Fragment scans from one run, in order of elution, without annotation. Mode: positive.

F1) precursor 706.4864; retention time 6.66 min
strong (over 20%) | 706.484 / 365.136
weak (up to 20%) | 703.876 / 688.710 / 550.477 / 367.280 / 366.176 / 366.137 / 322.704 / 233.175 / 232.118 / 221.166 / 175.132 / 99.071

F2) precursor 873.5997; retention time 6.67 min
strong (over 20%) | 873.599
weak (up to 20%) | 871.693 / 871.127 / 858.492 / 806.016 / 563.373 / 483.780 / 469.303 / 293.262 / 233.176 / 186.117 / 159.134 / 117.090 / 115.074

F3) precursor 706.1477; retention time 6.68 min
strong (over 20%) | 706.148 / 365.136
weak (up to 20%) | 704.513 / 703.531 / 574.392 / 496.829 / 416.236 / 366.141 / 361.246 / 319.170 / 233.170 / 175.132 / 117.079 / 99.078

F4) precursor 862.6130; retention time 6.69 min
strong (over 20%) | 859.078 / 795.539 / 679.453 / 563.376 / 505.332 / 447.293 / 331.227 / 302.207 / 273.187 / 244.166 / 186.122 / 175.131 / 117.087 / 99.075

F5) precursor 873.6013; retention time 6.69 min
strong (over 20%) | 873.602
weak (up to 20%) | 871.656 / 871.601 / 871.115 / 869.694 / 869.639 / 737.507 / 679.473 / 621.414 / 563.384 / 561.361 / 447.277 / 186.122 / 112.008

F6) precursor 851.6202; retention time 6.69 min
strong (over 20%) | 541.393 / 367.269 / 291.214 / 262.194 / 233.173 / 195.148 / 175.131 / 166.126 / 159.134 / 157.117 / 117.086 / 108.083 / 101.093
weak (up to 20%) | 320.240

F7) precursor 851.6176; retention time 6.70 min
strong (over 20%) | 349.256 / 291.216 / 262.193 / 233.175 / 204.153 / 195.146 / 175.131 / 166.126 / 159.137 / 137.105 / 117.088 / 115.071 / 108.081 / 99.077

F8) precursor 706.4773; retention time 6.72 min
strong (over 20%) | 706.487 / 366.131 / 365.135
weak (up to 20%) | 704.824 / 563.378 / 387.206 / 331.240 / 286.861 / 284.265 / 233.167 / 207.154 / 203.086 / 137.103 / 117.091

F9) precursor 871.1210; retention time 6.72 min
strong (over 20%) | 871.125 / 737.503 / 621.414 / 563.381 / 448.292 / 447.292 / 302.209 / 273.194 / 244.164 / 186.125 / 157.100 / 117.086 / 99.077 / 87.036

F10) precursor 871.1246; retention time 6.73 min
strong (over 20%) | 871.123 / 863.120 / 795.539 / 679.459 / 563.374 / 447.304 / 215.138
weak (up to 20%) | 853.594 / 505.332 / 360.237 / 244.165 / 217.101 / 175.129 / 101.095

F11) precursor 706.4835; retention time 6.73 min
strong (over 20%) | 706.484 / 365.136
weak (up to 20%) | 704.483 / 619.375 / 563.367 / 505.335 / 367.144 / 366.141 / 365.189 / 337.110 / 175.132 / 118.091 / 117.093 / 115.070

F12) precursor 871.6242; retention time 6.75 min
strong (over 20%) | 854.595 / 853.587 / 738.517 / 737.515 / 679.462 / 622.419 / 621.461 / 621.416 / 563.367 / 505.333 / 447.289 / 389.247 / 302.702 / 117.089

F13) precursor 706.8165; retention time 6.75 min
strong (over 20%) | 706.816 / 366.141 / 365.135
weak (up to 20%) | 699.479 / 679.448 / 290.844 / 233.172 / 186.123 / 182.078 / 175.131 / 166.124 / 117.088 / 108.079 / 101.086

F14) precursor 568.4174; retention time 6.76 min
strong (over 20%) | 565.566 / 411.365 / 233.172 / 175.131 / 166.126 / 137.105 / 117.088 / 108.081
weak (up to 20%) | 566.563 / 282.278 / 281.295 / 115.073 / 99.077 / 83.080

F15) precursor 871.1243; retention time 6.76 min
strong (over 20%) | 871.128 / 795.541 / 738.511 / 679.452 / 563.373 / 273.186 / 244.160 / 215.146 / 186.124 / 175.131 / 159.134 / 117.086 / 115.076 / 101.094

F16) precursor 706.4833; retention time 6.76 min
strong (over 20%) | 706.482 / 366.141 / 365.137
weak (up to 20%) | 704.507 / 505.334 / 367.141 / 306.206 / 283.270 / 247.830 / 233.168 / 195.101 / 175.131 / 108.084 / 99.076

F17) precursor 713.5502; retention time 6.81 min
strong (over 20%) | 713.553 / 711.580
weak (up to 20%) | 711.465 / 710.801 / 710.453 / 401.181 / 389.257 / 186.121 / 166.128 / 157.121 / 117.085 / 108.083 / 99.076 / 81.024

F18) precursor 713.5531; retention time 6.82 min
strong (over 20%) | 713.555 / 711.579 / 711.135
weak (up to 20%) | 711.478 / 710.805 / 710.504 / 710.455 / 710.148 / 679.466 / 273.184 / 253.845 / 233.181 / 195.154 / 117.086

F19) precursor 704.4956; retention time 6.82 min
strong (over 20%) | 365.135
weak (up to 20%) | 701.554 / 505.334 / 438.290 / 366.137 / 302.203 / 283.260 / 251.816 / 233.180 / 227.196 / 186.123 / 175.130 / 157.123 / 155.075

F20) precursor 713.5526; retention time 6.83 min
strong (over 20%) | 713.554 / 711.573
weak (up to 20%) | 711.478 / 711.142 / 710.804 / 679.458 / 621.425 / 247.829 / 244.163 / 234.177 / 233.176 / 175.133 / 157.119 / 117.089

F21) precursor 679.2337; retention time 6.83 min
strong (over 20%) | 366.140 / 365.137 / 337.108
weak (up to 20%) | 677.537 / 367.148 / 338.108 / 291.217 / 267.178 / 233.177 / 175.132 / 117.086 / 108.081 / 101.090

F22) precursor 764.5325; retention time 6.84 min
strong (over 20%) | 764.522
weak (up to 20%) | 762.598 / 730.094 / 726.409 / 621.421 / 550.492 / 281.095 / 233.170 / 228.819 / 218.052 / 207.087 / 195.142 / 166.126 / 101.093

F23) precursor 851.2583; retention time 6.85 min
strong (over 20%) | 447.120 / 445.118 / 429.094 / 373.092 / 372.101 / 371.101 / 357.065 / 356.071 / 355.073 / 233.176 / 204.152 / 195.147 / 115.070
weak (up to 20%) | 297.079

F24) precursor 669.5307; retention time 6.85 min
strong (over 20%) | 669.528 / 667.556
weak (up to 20%) | 483.256 / 448.018 / 366.139 / 365.142 / 365.119 / 353.077 / 249.220 / 243.168 / 221.108 / 137.103 / 121.095 / 108.083

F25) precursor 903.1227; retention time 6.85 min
strong (over 20%) | 903.124 / 901.612
weak (up to 20%) | 900.269 / 900.147 / 899.969 / 874.107 / 842.095 / 737.499 / 679.460 / 650.473 / 621.424 / 619.408 / 445.082 / 198.971

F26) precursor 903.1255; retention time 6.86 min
strong (over 20%) | 903.125
weak (up to 20%) | 901.142 / 900.663 / 900.134 / 899.592 / 898.947 / 717.808 / 563.366 / 534.382 / 481.223 / 447.300 / 343.251 / 218.059 / 195.144

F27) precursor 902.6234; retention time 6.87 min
strong (over 20%) | 902.623
weak (up to 20%) | 900.959 / 900.646 / 900.145 / 899.962 / 875.693 / 854.630 / 737.506 / 563.376 / 347.229 / 273.187 / 233.181 / 175.140 / 159.134

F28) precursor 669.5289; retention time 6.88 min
strong (over 20%) | 669.527
weak (up to 20%) | 470.297 / 425.185 / 387.218 / 365.134 / 352.306 / 325.199 / 313.807 / 304.027 / 273.145 / 264.183 / 251.162 / 233.155 / 125.019

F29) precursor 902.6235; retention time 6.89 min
strong (over 20%) | 902.623
weak (up to 20%) | 900.649 / 900.140 / 899.989 / 899.619 / 899.151 / 795.565 / 621.426 / 505.327 / 447.302 / 233.168 / 214.135 / 206.142 / 175.124

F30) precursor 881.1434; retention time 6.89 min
strong (over 20%) | 349.266 / 320.240 / 291.214 / 262.199 / 233.173 / 224.167 / 217.102 / 175.130 / 166.126 / 157.118 / 137.102 / 117.085 / 115.071 / 101.093

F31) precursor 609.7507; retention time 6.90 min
strong (over 20%) | 609.743 / 203.093
weak (up to 20%) | 607.583 / 606.391 / 530.418 / 529.407 / 481.241 / 366.143 / 241.039 / 233.107 / 232.114 / 195.770 / 175.135 / 153.081

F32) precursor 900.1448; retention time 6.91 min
strong (over 20%) | 900.149 / 795.546 / 737.500 / 679.458 / 621.427 / 563.402 / 389.257 / 372.252 / 267.164 / 233.175 / 215.147 / 186.123 / 117.086 / 87.038

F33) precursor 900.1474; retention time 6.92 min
strong (over 20%) | 900.146 / 892.133
weak (up to 20%) | 897.713 / 737.501 / 679.453 / 621.414 / 561.355 / 534.382 / 447.297 / 366.776 / 273.186 / 267.013 / 215.144 / 117.087

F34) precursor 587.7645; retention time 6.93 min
strong (over 20%) | 586.049 / 558.020 / 233.172 / 175.132 / 166.127 / 117.088 / 108.081
weak (up to 20%) | 291.216 / 234.179 / 195.148 / 157.116 / 137.104 / 99.076 / 87.038

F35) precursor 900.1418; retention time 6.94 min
strong (over 20%) | 900.146 / 621.415 / 447.294 / 215.145 / 166.130 / 157.117
weak (up to 20%) | 897.657 / 856.166 / 563.377 / 505.331 / 244.163 / 233.180 / 175.133 / 75.040

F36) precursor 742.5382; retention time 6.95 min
strong (over 20%) | 233.167 / 166.126 / 118.091 / 117.087 / 115.070
weak (up to 20%) | 742.538 / 433.295 / 407.301 / 295.159 / 262.195 / 176.133 / 175.133 / 101.092 / 97.060

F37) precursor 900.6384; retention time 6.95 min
strong (over 20%) | 900.637 / 447.296 / 233.176
weak (up to 20%) | 892.150 / 854.581 / 796.553 / 795.554 / 737.501 / 621.433 / 564.379 / 389.250 / 264.177 / 244.158 / 117.093

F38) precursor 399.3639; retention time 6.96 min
strong (over 20%) | 399.367 / 387.006 / 378.002 / 377.009 / 367.999 / 357.996 / 299.166 / 199.072 / 101.093
weak (up to 20%) | 379.001 / 177.977 / 163.074 / 147.117 / 117.955

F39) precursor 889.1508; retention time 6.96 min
strong (over 20%) | 795.551 / 737.501 / 679.465 / 563.381 / 505.338 / 447.290 / 302.206 / 273.187 / 244.166 / 215.146 / 186.121 / 157.118 / 157.102 / 101.091

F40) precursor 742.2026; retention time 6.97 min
strong (over 20%) | 407.298 / 233.175 / 175.129 / 157.121 / 137.107 / 117.089 / 108.080 / 101.091
weak (up to 20%) | 434.307 / 433.303 / 349.251 / 291.211 / 213.009 / 204.149

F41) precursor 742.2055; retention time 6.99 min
strong (over 20%) | 233.174 / 204.154 / 175.132 / 166.124 / 157.122 / 117.087 / 115.072 / 108.082
weak (up to 20%) | 739.601 / 433.296 / 349.262 / 291.218 / 137.103 / 118.089

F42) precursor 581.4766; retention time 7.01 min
strong (over 20%) | 581.474
weak (up to 20%) | 579.499 / 579.351 / 578.541 / 558.015 / 476.006 / 373.054 / 326.289 / 283.167 / 277.228 / 251.810 / 247.072 / 203.127 / 97.077

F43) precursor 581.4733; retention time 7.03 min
strong (over 20%) | 581.477
weak (up to 20%) | 579.664 / 579.539 / 579.493 / 578.895 / 578.657 / 558.015 / 517.489 / 412.367 / 411.364 / 287.055 / 254.038 / 171.110 / 137.131

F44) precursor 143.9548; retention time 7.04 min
strong (over 20%) | 121.961
weak (up to 20%) | 141.975 / 135.990 / 133.952 / 131.956 / 129.065 / 117.972 / 115.961 / 114.950 / 112.944

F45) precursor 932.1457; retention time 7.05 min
strong (over 20%) | 932.140 / 930.632 / 929.678 / 920.073 / 738.494 / 572.262 / 437.303 / 301.201 / 233.172 / 166.127
weak (up to 20%) | 929.168 / 625.446 / 386.789 / 99.048

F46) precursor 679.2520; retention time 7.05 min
strong (over 20%) | 366.138 / 365.137 / 337.106
weak (up to 20%) | 677.422 / 676.570 / 663.461 / 367.136 / 365.067 / 339.117 / 338.109 / 304.154 / 283.261 / 137.059 / 115.073

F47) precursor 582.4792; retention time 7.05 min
strong (over 20%) | 582.486 / 579.494 / 563.526 / 562.513 / 558.001 / 544.511 / 515.543 / 435.339 / 337.116 / 313.282 / 280.259 / 267.158 / 262.246 / 239.235

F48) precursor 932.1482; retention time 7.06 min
strong (over 20%) | 932.149 / 930.641
weak (up to 20%) | 930.197 / 929.998 / 929.666 / 929.170 / 928.651 / 866.418 / 737.497 / 698.872 / 606.366 / 186.128 / 175.131 / 125.095

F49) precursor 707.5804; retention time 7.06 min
strong (over 20%) | 707.586 / 366.141 / 365.136
weak (up to 20%) | 705.495 / 563.372 / 347.189 / 233.178 / 203.143 / 175.132 / 137.107 / 117.088 / 108.080 / 101.050 / 99.076

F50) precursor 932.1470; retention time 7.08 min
strong (over 20%) | 932.142
weak (up to 20%) | 930.633 / 929.673 / 919.593 / 795.543 / 738.513 / 710.821 / 679.495 / 621.459 / 621.419 / 619.409 / 453.178 / 285.832 / 186.124

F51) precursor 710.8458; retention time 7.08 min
strong (over 20%) | 708.583 / 707.578 / 366.139 / 365.138
weak (up to 20%) | 707.432 / 398.770 / 371.238 / 337.109 / 273.180 / 263.136 / 204.159 / 117.091 / 115.076 / 87.038

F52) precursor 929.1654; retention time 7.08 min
strong (over 20%) | 929.155 / 903.611 / 795.539 / 720.519 / 681.293 / 428.271 / 373.096 / 356.062 / 331.225 / 273.211 / 264.192 / 174.120 / 159.135 / 101.090

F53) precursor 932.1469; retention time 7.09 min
strong (over 20%) | 932.147
weak (up to 20%) | 930.181 / 929.669 / 929.164 / 928.286 / 738.505 / 679.462 / 503.283 / 377.202 / 365.138 / 273.194 / 263.901 / 244.169 / 115.072

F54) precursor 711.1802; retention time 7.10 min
strong (over 20%) | 708.587 / 707.579 / 366.140 / 365.141 / 293.228 / 291.219 / 233.173 / 175.135 / 117.087
weak (up to 20%) | 709.646 / 709.567 / 485.337 / 273.193 / 99.079

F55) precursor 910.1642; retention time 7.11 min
strong (over 20%) | 291.215 / 262.188 / 233.173 / 195.147 / 175.131 / 157.120 / 137.104 / 117.086 / 115.072 / 101.091 / 99.077
weak (up to 20%) | 657.469 / 166.125 / 108.082

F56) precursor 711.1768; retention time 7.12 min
strong (over 20%) | 708.569 / 707.581 / 366.138 / 365.139 / 186.125 / 117.086 / 108.083 / 99.076
weak (up to 20%) | 709.594 / 338.249 / 233.176 / 175.129 / 157.122 / 115.071

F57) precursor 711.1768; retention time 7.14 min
strong (over 20%) | 708.580 / 707.586 / 366.140 / 365.133 / 175.132 / 117.089
weak (up to 20%) | 709.576 / 367.136 / 309.280 / 282.215 / 234.839 / 233.179 / 166.124 / 137.106

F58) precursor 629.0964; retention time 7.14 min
strong (over 20%) | 629.093
weak (up to 20%) | 627.463 / 622.101 / 590.875 / 525.359 / 365.150 / 328.179 / 309.225 / 248.159 / 233.111 / 213.787 / 213.122 / 174.067 / 99.077

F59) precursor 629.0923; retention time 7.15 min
strong (over 20%) | 629.093
weak (up to 20%) | 438.296 / 365.147 / 358.193 / 286.863 / 267.179 / 261.136 / 233.135 / 232.800 / 203.088 / 191.022 / 186.122 / 117.086 / 99.077

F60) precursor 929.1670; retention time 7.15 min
strong (over 20%) | 929.162 / 795.540 / 737.524 / 679.447 / 563.366 / 447.295 / 273.186 / 186.122
weak (up to 20%) | 854.609 / 796.517 / 534.895 / 355.091 / 331.211 / 87.040

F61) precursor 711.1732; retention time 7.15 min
strong (over 20%) | 708.584 / 707.576 / 447.285 / 366.137 / 365.136 / 175.131 / 166.127 / 137.107 / 117.086
weak (up to 20%) | 279.196 / 206.149 / 157.117 / 108.081 / 99.078

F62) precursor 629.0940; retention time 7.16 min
strong (over 20%) | 629.095
weak (up to 20%) | 563.379 / 447.292 / 438.287 / 389.243 / 365.141 / 356.198 / 280.094 / 233.176 / 232.802 / 203.095 / 193.777 / 175.129 / 117.090

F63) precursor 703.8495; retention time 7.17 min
strong (over 20%) | 365.137 / 117.087 / 115.069
weak (up to 20%) | 366.139 / 251.197 / 233.174 / 215.149 / 195.148 / 176.131 / 175.131 / 166.127 / 157.118 / 137.104 / 108.083

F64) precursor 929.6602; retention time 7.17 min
strong (over 20%) | 929.667 / 679.459 / 563.385 / 186.122
weak (up to 20%) | 911.651 / 737.495 / 621.413 / 506.342 / 389.266 / 331.232 / 297.090 / 215.140 / 175.134 / 159.135

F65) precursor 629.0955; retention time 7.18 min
strong (over 20%) | 629.097 / 319.177
weak (up to 20%) | 389.282 / 380.255 / 319.678 / 291.151 / 283.262 / 247.837 / 233.112 / 213.781 / 175.132 / 174.070 / 157.103 / 117.087

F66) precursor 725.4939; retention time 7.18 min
strong (over 20%) | 725.493 / 664.453 / 663.452
weak (up to 20%) | 685.441 / 621.410 / 608.401 / 607.385 / 551.333 / 363.915 / 353.078 / 261.135 / 175.134 / 157.122 / 117.085

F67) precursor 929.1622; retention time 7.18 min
strong (over 20%) | 929.160 / 853.611 / 737.509 / 680.461 / 621.425 / 563.372 / 505.330 / 476.336 / 349.261 / 273.188 / 244.165 / 233.168 / 175.132 / 117.086

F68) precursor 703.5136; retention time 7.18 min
strong (over 20%) | 365.135 / 233.176 / 175.130 / 117.086 / 115.072 / 108.084
weak (up to 20%) | 701.494 / 481.358 / 363.097 / 291.219 / 215.158 / 137.103 / 135.098 / 101.091

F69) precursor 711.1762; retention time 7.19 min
strong (over 20%) | 708.607 / 707.575 / 447.289 / 366.137 / 365.137 / 233.174 / 215.150 / 195.148 / 175.130 / 166.125 / 117.088
weak (up to 20%) | 505.338 / 224.175 / 108.081

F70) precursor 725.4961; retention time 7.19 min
strong (over 20%) | 725.498 / 664.462 / 663.455 / 607.396
weak (up to 20%) | 686.456 / 685.452 / 665.465 / 631.994 / 551.341 / 551.309 / 435.769 / 175.128 / 117.086 / 99.075

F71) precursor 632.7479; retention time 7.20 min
strong (over 20%) | 632.746 / 630.092 / 629.763 / 629.428 / 629.095
weak (up to 20%) | 621.417 / 563.381 / 423.192 / 389.252 / 311.134 / 256.911 / 234.829 / 232.120 / 117.086

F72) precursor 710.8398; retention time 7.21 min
strong (over 20%) | 365.136 / 233.175 / 215.147
weak (up to 20%) | 707.581 / 679.460 / 389.262 / 367.146 / 366.141 / 224.170 / 195.800 / 175.131 / 157.118 / 117.087 / 108.083

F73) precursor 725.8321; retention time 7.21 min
strong (over 20%) | 725.830 / 685.440 / 664.449 / 663.454 / 233.172 / 175.133 / 117.088
weak (up to 20%) | 607.389 / 551.325 / 496.326 / 438.287 / 193.771 / 186.120 / 99.076

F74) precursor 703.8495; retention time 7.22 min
strong (over 20%) | 365.136 / 233.174 / 175.133 / 117.086
weak (up to 20%) | 599.440 / 320.736 / 291.218 / 204.161 / 176.131 / 166.126 / 157.123 / 137.100 / 115.072 / 108.080

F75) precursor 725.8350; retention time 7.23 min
strong (over 20%) | 725.829 / 663.445
weak (up to 20%) | 664.450 / 608.397 / 607.399 / 484.298 / 467.310 / 409.280 / 261.135 / 233.179 / 186.119 / 117.087 / 101.090 / 99.077

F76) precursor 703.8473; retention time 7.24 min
strong (over 20%) | 366.146 / 365.137 / 233.174 / 175.129 / 137.104 / 117.087 / 115.071
weak (up to 20%) | 291.232 / 195.144 / 166.129 / 118.091 / 108.083 / 101.091 / 87.039

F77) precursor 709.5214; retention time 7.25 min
strong (over 20%) | 366.139 / 365.136
weak (up to 20%) | 707.581 / 447.300 / 427.802 / 367.134 / 273.187 / 244.163 / 233.176 / 215.160 / 195.147 / 157.123 / 137.104 / 117.090

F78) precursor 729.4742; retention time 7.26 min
strong (over 20%) | 726.496 / 726.166 / 725.835 / 725.497
weak (up to 20%) | 729.481 / 727.504 / 726.837 / 690.492 / 621.409 / 446.742 / 292.223 / 157.120 / 117.087 / 99.079

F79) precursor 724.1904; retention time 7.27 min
strong (over 20%) | 664.453 / 663.459 / 641.434 / 621.435 / 611.891 / 607.392 / 583.386 / 552.343 / 551.323 / 380.250 / 194.103 / 157.117
weak (up to 20%) | 331.209 / 292.295

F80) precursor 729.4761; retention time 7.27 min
strong (over 20%) | 726.840 / 726.502 / 726.162 / 725.828
weak (up to 20%) | 727.160 / 726.599 / 726.108 / 726.048 / 725.496 / 679.448 / 563.361 / 273.190 / 244.172 / 117.083

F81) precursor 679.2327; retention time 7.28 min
strong (over 20%) | 366.141 / 365.136 / 337.104
weak (up to 20%) | 677.471 / 367.131 / 338.107 / 123.073

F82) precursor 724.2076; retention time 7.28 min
strong (over 20%) | 685.438 / 679.453 / 664.457 / 663.454 / 607.389 / 560.349 / 551.332 / 444.257 / 363.127 / 337.100 / 224.181 / 155.084 / 149.139 / 117.085

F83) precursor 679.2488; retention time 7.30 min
strong (over 20%) | 366.140 / 365.137 / 337.106
weak (up to 20%) | 367.141 / 338.111 / 169.124

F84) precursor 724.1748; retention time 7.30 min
strong (over 20%) | 685.423 / 663.453 / 608.391 / 607.400 / 551.335 / 383.259 / 365.141 / 357.202 / 329.188 / 260.132 / 215.148 / 175.131 / 117.087 / 99.075

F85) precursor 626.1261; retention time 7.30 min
strong (over 20%) | 623.032
weak (up to 20%) | 624.031 / 622.029 / 540.006 / 477.991 / 117.087

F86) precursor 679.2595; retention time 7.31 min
strong (over 20%) | 366.141 / 365.136 / 337.106
weak (up to 20%) | 367.142 / 366.186 / 338.108 / 97.098

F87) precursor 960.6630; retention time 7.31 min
strong (over 20%) | 960.659 / 958.683
weak (up to 20%) | 958.185 / 915.707 / 615.335 / 516.806 / 386.011 / 355.063 / 341.025 / 331.205 / 308.099 / 285.020 / 205.085 / 165.090

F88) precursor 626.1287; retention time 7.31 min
strong (over 20%) | 624.033 / 623.032
weak (up to 20%) | 622.028 / 541.010 / 477.993

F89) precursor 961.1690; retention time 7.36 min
strong (over 20%) | 961.172
weak (up to 20%) | 959.664 / 958.691 / 958.198 / 853.580 / 835.315 / 755.507 / 738.517 / 597.006 / 505.334 / 475.341 / 289.141 / 195.062 / 171.989

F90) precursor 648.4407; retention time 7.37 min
strong (over 20%) | 648.438 / 337.106
weak (up to 20%) | 640.803 / 621.428 / 505.332 / 487.323 / 350.912 / 338.114 / 319.692 / 267.175 / 213.115 / 193.772

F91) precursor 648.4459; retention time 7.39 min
strong (over 20%) | 648.440 / 337.106
weak (up to 20%) | 563.380 / 448.301 / 389.244 / 339.115 / 338.108 / 249.071 / 215.145

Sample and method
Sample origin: Homo sapiens
MS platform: maXis
Material: skin
Clinical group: healthy
Dataset: DrugMetabolism
MassIVE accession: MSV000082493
